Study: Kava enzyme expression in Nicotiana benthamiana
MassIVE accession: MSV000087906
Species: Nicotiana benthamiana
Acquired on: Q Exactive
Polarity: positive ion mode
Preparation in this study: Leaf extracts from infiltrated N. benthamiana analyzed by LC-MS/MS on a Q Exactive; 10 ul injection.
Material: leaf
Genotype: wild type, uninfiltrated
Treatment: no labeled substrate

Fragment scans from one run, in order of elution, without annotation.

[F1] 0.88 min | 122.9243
56.965 / 482
63.917 / 30
68.071 / 26
70.012 / 128
79.018 / 999
82.014 / 34
88.023 / 889
116.957 / 27

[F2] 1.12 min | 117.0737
70.065 / 294
71.068 / 999
98.984 / 95
117.074 / 351

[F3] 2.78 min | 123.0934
56.965 / 63
70.013 / 29
79.018 / 140
88.023 / 103
105.070 / 49
106.073 / 999

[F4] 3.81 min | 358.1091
136.047 / 24
145.028 / 30
146.031 / 48
163.039 / 676
164.042 / 999
165.044 / 480
166.047 / 434

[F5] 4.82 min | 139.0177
56.965 / 999
97.991 / 83
121.048 / 140

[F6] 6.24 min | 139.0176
56.965 / 999
97.991 / 103
111.044 / 23

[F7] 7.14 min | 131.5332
56.965 / 22
78.999 / 42
79.018 / 43
86.096 / 248
88.004 / 999
88.023 / 132
97.009 / 491
100.014 / 36
111.020 / 49
115.964 / 171
116.972 / 45

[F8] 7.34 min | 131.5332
56.965 / 20
78.999 / 40
79.018 / 38
86.096 / 206
88.004 / 999
97.009 / 445
100.014 / 40
111.020 / 57
115.964 / 173
116.972 / 45

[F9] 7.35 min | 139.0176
56.965 / 999
69.045 / 26
97.991 / 74
111.044 / 25

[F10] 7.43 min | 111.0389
55.054 / 37
56.965 / 85
83.049 / 69
87.004 / 160
88.004 / 999
88.023 / 139
97.009 / 749

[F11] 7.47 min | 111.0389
55.054 / 45
56.965 / 147
60.044 / 42
83.049 / 70
87.004 / 168
88.004 / 999
88.023 / 140
97.009 / 905
105.100 / 36
106.015 / 80

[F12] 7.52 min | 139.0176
56.965 / 999
97.991 / 56
98.060 / 32
